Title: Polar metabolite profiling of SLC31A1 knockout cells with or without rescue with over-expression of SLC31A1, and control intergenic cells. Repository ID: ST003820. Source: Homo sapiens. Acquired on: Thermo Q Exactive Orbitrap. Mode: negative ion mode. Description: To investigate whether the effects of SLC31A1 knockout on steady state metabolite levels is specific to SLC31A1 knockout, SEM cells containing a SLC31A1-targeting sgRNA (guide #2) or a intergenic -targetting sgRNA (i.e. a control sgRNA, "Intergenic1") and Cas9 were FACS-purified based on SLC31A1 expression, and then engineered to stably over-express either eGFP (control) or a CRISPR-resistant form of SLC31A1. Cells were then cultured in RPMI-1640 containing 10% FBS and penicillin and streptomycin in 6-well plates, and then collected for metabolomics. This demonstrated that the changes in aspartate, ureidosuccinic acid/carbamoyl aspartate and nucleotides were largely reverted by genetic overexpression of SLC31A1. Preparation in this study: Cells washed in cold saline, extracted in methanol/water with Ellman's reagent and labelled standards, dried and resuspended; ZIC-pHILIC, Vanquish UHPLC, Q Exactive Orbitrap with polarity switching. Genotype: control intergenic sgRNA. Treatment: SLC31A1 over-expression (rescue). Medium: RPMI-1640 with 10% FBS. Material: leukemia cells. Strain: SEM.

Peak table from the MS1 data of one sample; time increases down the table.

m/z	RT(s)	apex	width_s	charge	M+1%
99.009	735	1.1e6	13	-	-
88.004	735	6.2e5	16	-	-
232.924	735	5.3e5	10	-	-
257.981	737	5.2e6	4	1	12
146.046	737	5.0e6	6	-	-
349.022	737	4.9e6	4	-	-
351.037	737	4.8e6	8	-	-
392.016	737	4.7e6	3	-	-
364.991	737	4.6e6	3	1	16
335.006	737	4.0e6	3	-	-
321.027	737	3.8e6	4	-	-
133.014	737	3.4e6	10	-	-
105.019	737	3.1e6	15	-	-
274.985	737	2.8e6	4	-	-
422.026	737	2.7e6	4	-	-
319.011	737	2.6e6	3	-	-
179.056	737	2.5e6	16	-	-
503.055	737	2.4e6	3	1	21
307.011	737	2.4e6	3	-	-
362.005	737	2.3e6	3	-	-
303.999	737	2.3e6	4	-	-
291.016	737	2.1e6	4	-	-
505.988	737	2.0e6	3	1	4
277.001	737	1.9e6	3	-	-
364.021	737	1.8e6	4	-	-
333.027	737	1.7e6	3	-	-
337.022	737	1.6e6	3	-	-
379.033	737	1.5e6	3	-	-
350.041	737	1.5e6	4	-	-
394.031	737	1.4e6	3	-	-
107.036	737	1.4e6	6	-	-
95.980	737	1.4e6	16	-	-
377.017	737	1.4e6	4	-	-
96.970	737	1.4e6	15	-	-
348.025	737	1.4e6	4	-	-
407.027	737	1.3e6	4	-	-
233.011	737	1.2e6	4	-	-
237.124	737	1.1e6	21	1	16
230.995	737	1.1e6	4	-	-
277.037	737	1.0e6	4	-	-
320.030	737	1.0e6	5	-	-
367.032	737	1.0e6	3	-	-
102.056	737	9.8e5	18	-	-
426.022	737	9.6e5	4	-	-
174.040	737	9.6e5	5	-	-
263.021	737	8.8e5	3	-	-
138.985	737	8.3e5	6	-	-
350.975	737	8.2e5	8	1	15
117.997	737	8.0e5	11	-	-
193.035	737	7.8e5	11	-	-
115.004	737	7.7e5	19	-	-
246.990	737	7.6e5	5	-	-
527.957	737	7.5e5	4	-	-
276.987	737	7.2e5	4	-	-
425.039	737	7.2e5	4	-	-
381.048	737	6.6e5	3	-	-
323.042	737	6.5e5	4	-	-
277.943	737	6.4e5	8	-	-
170.993	737	6.3e5	10	-	-
304.061	737	6.2e5	4	-	-
510.956	737	5.6e5	4	-	-
108.020	737	5.4e5	6	-	-
229.986	737	5.4e5	4	-	-
260.992	737	5.3e5	5	-	-
331.072	737	5.3e5	2	-	-
166.054	737	5.2e5	21	-	-
145.014	737	5.1e5	21	-	-
181.991	737	5.1e5	10	-	-
134.047	737	5.0e5	26	-	-
290.967	737	4.9e5	12	-	-
152.035	737	4.9e5	26	-	-
111.009	739	4.5e6	6	1	8
426.937	739	2.4e6	5	1	19
200.997	739	2.3e6	24	-	-
136.040	739	1.8e6	24	-	-
362.992	739	1.6e6	5	1	21
275.013	739	1.3e6	12	-	-
177.004	739	1.3e6	19	-	-
85.029	739	1.3e6	11	-	-
293.176	739	1.1e6	16	-	-
161.035	739	1.1e6	26	-	-
137.036	739	1.1e6	32	-	-
245.971	739	1.0e6	8	-	-
169.007	739	8.0e5	36	-	-
147.030	739	7.5e5	18	-	-
153.990	739	6.7e5	10	-	-
153.991	739	6.5e5	16	-	-
345.927	739	4.9e5	6	-	-
80.965	740	3.0e6	16	-	-
338.989	740	2.7e6	11	1	5
293.997	740	2.5e6	11	-	-
186.004	740	1.9e6	13	-	-
122.025	740	1.4e6	37	-	-
154.014	740	1.0e6	19	-	-
142.014	740	9.7e5	13	-	-
96.977	740	9.4e5	16	-	-
197.977	740	6.9e5	11	-	-
89.024	740	6.8e5	15	-	-
374.967	740	5.7e5	12	-	-
198.004	740	5.3e5	15	-	-
125.002	740	5.2e5	21	-	-
197.996	742	6.2e5	11	-	-
371.974	744	2.8e6	10	-	-
450.948	744	1.0e6	9	-	-
280.978	744	7.5e5	11	-	-
494.890	745	2.2e6	12	-	-
273.942	745	5.1e5	10	-	-
251.469	747	2.0e6	8	-	-
80.965	748	3.1e6	8	-	-
207.014	748	3.0e6	11	-	-
163.025	748	2.1e6	11	-	-
101.024	748	8.3e5	21	-	-
205.035	748	7.3e5	11	-	-
423.022	750	1.5e6	5	-	-
393.012	750	1.3e6	5	-	-
310.988	750	3.7e6	3	-	-
297.912	750	3.2e6	4	1	17
116.983	750	2.4e6	23	-	-
272.883	750	2.2e6	5	-	-
494.890	750	2.1e6	4	-	-
249.025	750	2.0e6	3	1	9
388.966	750	1.8e6	3	1	15
371.974	750	1.6e6	3	-	-
458.902	750	1.2e6	5	-	-
426.937	750	1.2e6	5	-	-
503.945	750	1.1e6	4	1	27
309.992	750	1.1e6	3	-	-
293.176	750	1.1e6	5	1	27
286.919	750	7.3e5	3	-	-
248.041	750	6.2e5	5	1	9
280.977	750	6.2e5	4	-	-
273.883	750	5.7e5	3	-	-
460.900	750	5.4e5	5	-	-
358.955	750	5.0e5	3	-	-
257.981	752	4.3e6	3	1	12
364.991	752	2.0e6	5	-	-
331.072	752	5.2e5	5	-	-
276.987	752	5.2e5	10	-	-
503.055	752	5.1e5	8	-	-
257.981	755	3.5e6	4	-	-
80.965	755	2.9e6	10	-	-
168.984	755	2.2e6	8	-	-
83.025	755	1.9e6	6	-	-
364.991	755	1.5e6	5	-	-
168.012	755	1.3e6	26	-	-
197.002	755	9.6e5	11	-	-
259.984	755	8.8e5	4	-	-
251.469	755	8.4e5	6	-	-
229.958	755	7.7e5	6	-	-
99.020	755	6.2e5	11	-	-
108.020	755	5.8e5	6	-	-
96.009	755	5.0e5	5	-	-
185.986	755	5.0e5	36	-	-
372.971	756	3.3e6	5	1	15
294.993	756	3.0e6	5	-	-
313.004	756	1.5e6	5	-	-
360.971	756	1.4e6	5	-	-
249.025	756	1.2e6	5	1	15
248.041	756	9.6e5	5	-	-
297.912	756	4.5e6	10	-	-
282.993	756	4.4e6	5	-	-
169.991	756	3.7e6	34	-	-
790.937	756	3.3e6	11	-	-
494.890	756	3.0e6	5	1	22
213.981	756	2.3e6	36	-	-
116.928	756	2.2e6	10	-	-
337.041	756	2.2e6	5	1	10
108.004	756	2.1e6	10	-	-
152.989	756	2.1e6	32	-	-
458.902	756	2.1e6	20	1	16
105.019	756	1.6e6	13	-	-
197.979	756	1.5e6	11	-	-
197.977	756	1.4e6	8	-	-
136.994	756	1.3e6	11	-	-
195.906	756	1.2e6	10	-	-
281.997	756	1.2e6	5	-	-
371.974	756	1.1e6	5	-	-
215.020	756	1.0e6	8	-	-
96.977	756	9.5e5	6	-	-
151.994	756	9.2e5	10	-	-
237.124	756	8.5e5	11	-	-
154.014	756	8.3e5	11	-	-
288.949	756	8.1e5	5	-	-
304.078	756	7.4e5	5	1	4
121.029	756	7.4e5	36	-	-
293.997	756	7.3e5	5	-	-
197.995	756	7.3e5	5	-	-
143.916	756	7.2e5	8	-	-
125.002	756	7.0e5	11	-	-
351.037	756	6.8e5	5	-	-
165.019	756	6.1e5	36	-	-
125.994	756	5.5e5	10	-	-
75.009	756	4.9e5	16	-	-
135.986	756	4.8e5	8	-	-
272.883	758	4.3e6	5	-	-
273.883	758	9.5e5	5	-	-
350.860	758	5.6e5	5	1	25
116.983	760	4.5e6	6	-	-
423.022	761	6.1e5	3	-	-
255.233	763	1.9e6	4	-	-
232.924	763	5.5e5	4	-	-
213.981	768	5.0e6	8	1	5
169.992	768	4.1e6	18	-	-
168.984	768	2.6e6	5	-	-
109.041	768	1.9e6	5	-	-
98.025	768	1.8e6	5	-	-
111.020	768	1.7e6	5	-	-
168.012	768	1.5e6	5	-	-
197.002	768	1.5e6	5	1	24
125.006	768	1.5e6	24	-	-
137.036	768	1.4e6	16	-	-
99.020	768	1.2e6	6	-	-
151.994	768	1.1e6	8	-	-
245.971	768	1.1e6	10	1	9
106.041	768	1.0e6	5	-	-
460.900	768	1.0e6	21	-	-
197.996	768	1.0e6	10	-	-
113.036	768	1.0e6	5	-	-
114.020	768	1.0e6	5	-	-
229.958	768	9.5e5	6	-	-
86.025	768	9.4e5	5	-	-
112.004	768	9.1e5	5	-	-
110.991	768	8.3e5	15	-	-
198.986	768	8.3e5	8	-	-
197.994	768	7.9e5	8	-	-
74.025	768	7.1e5	5	-	-
229.976	768	6.9e5	4	-	-
75.009	768	6.8e5	24	-	-
138.986	768	6.7e5	11	-	-
185.986	768	6.7e5	11	-	-
123.020	768	6.6e5	5	-	-
153.030	768	6.2e5	5	-	-
97.041	768	6.1e5	5	-	-
396.960	769	4.8e6	13	-	-
297.912	769	4.5e6	10	1	14
138.020	769	3.8e6	19	1	7
80.965	769	2.6e6	8	-	-
108.004	769	2.3e6	10	1	7
790.937	769	2.2e6	6	1	37
494.890	769	2.2e6	13	-	-
136.994	769	1.2e6	10	-	-
199.990	769	1.1e6	8	-	-
195.906	769	1.0e6	10	-	-
161.035	769	1.0e6	103	-	-
105.019	769	9.9e5	16	-	-
153.990	769	9.1e5	6	-	-
153.991	769	8.2e5	11	-	-
122.991	769	7.9e5	15	-	-
183.004	769	7.2e5	8	-	-
139.015	769	6.7e5	11	-	-
169.007	769	6.7e5	39	-	-
111.009	769	5.8e5	16	-	-
135.986	769	5.4e5	8	-	-
173.009	769	5.2e5	6	-	-
125.995	769	5.1e5	11	-	-
200.985	769	5.0e5	13	-	-
116.928	771	2.2e6	15	-	-
154.965	771	2.0e6	10	-	-
289.020	771	8.0e5	8	-	-
286.919	771	8.0e5	17	-	-
338.989	771	4.8e5	16	-	-
219.014	773	1.4e6	11	-	-
129.019	773	1.3e6	15	-	-
96.977	773	1.2e6	10	-	-
275.013	773	7.9e5	17	-	-
154.004	773	6.4e5	8	-	-
89.024	773	5.2e5	256	-	-
306.985	774	4.4e6	13	-	-
95.980	774	1.8e6	23	-	-
136.040	774	1.1e6	416	1	10
426.937	776	1.3e6	28	-	-
237.124	776	1.2e6	16	-	-
121.029	776	7.0e5	355	-	-
362.993	777	8.6e5	27	1	17
337.041	779	1.4e6	8	1	11
179.056	779	8.4e5	106	-	-
512.955	781	5.3e6	10	1	20
257.981	781	3.3e6	3	1	12
295.030	781	1.7e6	8	1	11
393.012	781	7.7e5	7	-	-
423.023	781	7.3e5	7	-	-
304.996	781	5.0e5	3	-	-
543.952	785	3.8e6	11	-	-
545.951	785	6.5e5	13	-	-
189.004	786	2.1e6	13	-	-
105.019	786	7.2e5	7	-	-
271.473	787	1.2e6	10	2	21
544.955	787	9.4e5	13	-	-
265.020	790	7.9e5	13	1	10
579.027	790	6.4e5	11	1	19
256.955	791	4.9e5	13	-	-
166.054	792	6.0e5	409	-	-
247.009	795	3.2e6	11	1	9
80.965	795	1.7e6	42	-	-
105.019	795	1.0e6	18	-	-
313.998	799	5.9e5	11	-	-
426.937	802	7.9e5	7	-	-
231.014	802	1.2e6	9	1	9
367.032	802	1.0e6	11	1	15
159.030	802	8.9e5	11	-	-
225.999	802	5.2e5	11	-	-
163.025	805	8.6e5	13	-	-
204.999	807	1.0e6	15	-	-
313.004	810	5.1e5	85	-	-
247.009	813	2.4e6	11	1	10
105.019	813	1.4e6	16	-	-
304.031	813	1.4e6	19	-	-
201.999	813	1.1e6	11	-	-
373.042	813	8.1e5	11	1	10
130.014	813	7.6e5	11	-	-
240.871	813	5.2e5	32	-	-
282.993	815	1.3e6	72	-	-
187.966	815	8.7e5	13	-	-
95.980	817	1.8e6	38	-	-
215.997	817	9.2e5	13	-	-
94.983	817	8.2e5	7	-	-
277.020	818	9.1e5	36	-	-
289.020	822	7.1e5	41	-	-
367.032	823	7.5e5	12	1	10
110.024	825	5.9e5	6	-	-
287.004	828	1.7e6	12	1	12
462.053	828	6.4e5	8	1	21
145.014	828	5.6e5	15	-	-
259.009	829	8.7e5	13	-	-
116.983	830	1.9e6	23	-	-
255.233	830	1.5e6	246	-	-
139.975	830	5.8e5	11	-	-
143.108	830	5.5e5	292	-	-
320.042	830	5.4e5	12	-	-
111.009	830	5.4e5	24	-	-
501.017	831	8.0e5	16	-	-
284.041	831	5.0e5	12	-	-
153.997	831	3.9e6	19	-	-
216.051	831	1.5e6	11	1	8
159.527	831	1.2e6	11	2	18
384.998	831	1.1e6	16	-	-
641.132	831	8.6e5	10	-	-
503.015	831	6.4e5	16	1	27
424.036	832	3.4e6	16	1	18
342.044	833	1.8e6	14	1	16
423.040	833	1.0e6	16	-	-
186.004	833	8.6e5	16	-	-
328.048	833	6.6e5	15	-	-
502.014	835	3.0e6	16	-	-
105.019	835	7.5e5	15	-	-
241.054	835	6.2e5	12	1	10
95.980	836	1.8e6	16	-	-
157.123	836	9.0e5	285	-	-
198.004	844	7.1e5	215	-	-
112.004	844	7.0e5	13	-	-
409.063	850	5.5e5	11	1	22
80.965	852	1.1e6	78	-	-
105.019	852	6.0e5	5	-	-
138.020	854	2.3e6	125	-	-
95.980	854	2.0e6	25	-	-
96.977	854	1.3e6	86	-	-
133.014	854	8.3e5	13	-	-
258.921	856	5.7e5	313	-	-
210.992	856	4.8e5	11	-	-
347.026	857	2.3e6	15	1	16
172.958	864	2.3e6	85	-	-
105.019	867	7.8e5	21	-	-
232.924	867	6.1e5	13	-	-
442.932	867	6.0e5	18	1	18
302.015	875	1.1e6	12	-	-
213.999	875	1.4e6	13	1	10
196.976	875	1.2e6	13	-	-
128.035	879	3.2e6	59	-	-
293.176	879	1.7e6	390	-	-
105.019	879	6.2e5	5	-	-
201.999	880	1.1e6	11	1	9
86.025	880	7.6e5	11	-	-
179.020	880	5.6e5	13	-	-
494.891	881	1.5e6	7	1	27
270.889	882	7.4e5	46	-	-
273.883	883	3.0e6	47	-	-
350.861	883	1.7e6	47	-	-
274.880	883	1.2e6	44	-	-
362.993	885	1.9e6	3	1	16
275.013	885	1.8e6	3	1	13
426.937	885	1.5e6	3	1	17
309.915	885	5.6e5	16	-	-
105.019	885	5.6e5	8	-	-
277.943	885	4.8e5	9	-	-
116.928	888	4.5e6	44	-	-
172.958	888	2.8e6	28	-	-
198.954	888	7.0e5	387	-	-
171.102	888	5.4e5	235	-	-
112.937	890	1.1e6	31	-	-
118.998	892	1.4e6	11	-	-
105.019	893	5.5e5	7	-	-
95.980	895	1.9e6	16	-	-
96.977	895	1.4e6	240	-	-
232.924	895	9.5e5	3	-	-
381.988	900	1.9e6	14	1	17
94.993	901	5.1e5	8	-	-
105.019	903	5.7e5	19	-	-
172.970	908	7.2e5	254	-	-
199.170	908	6.5e5	235	-	-
249.025	910	7.8e5	11	1	8
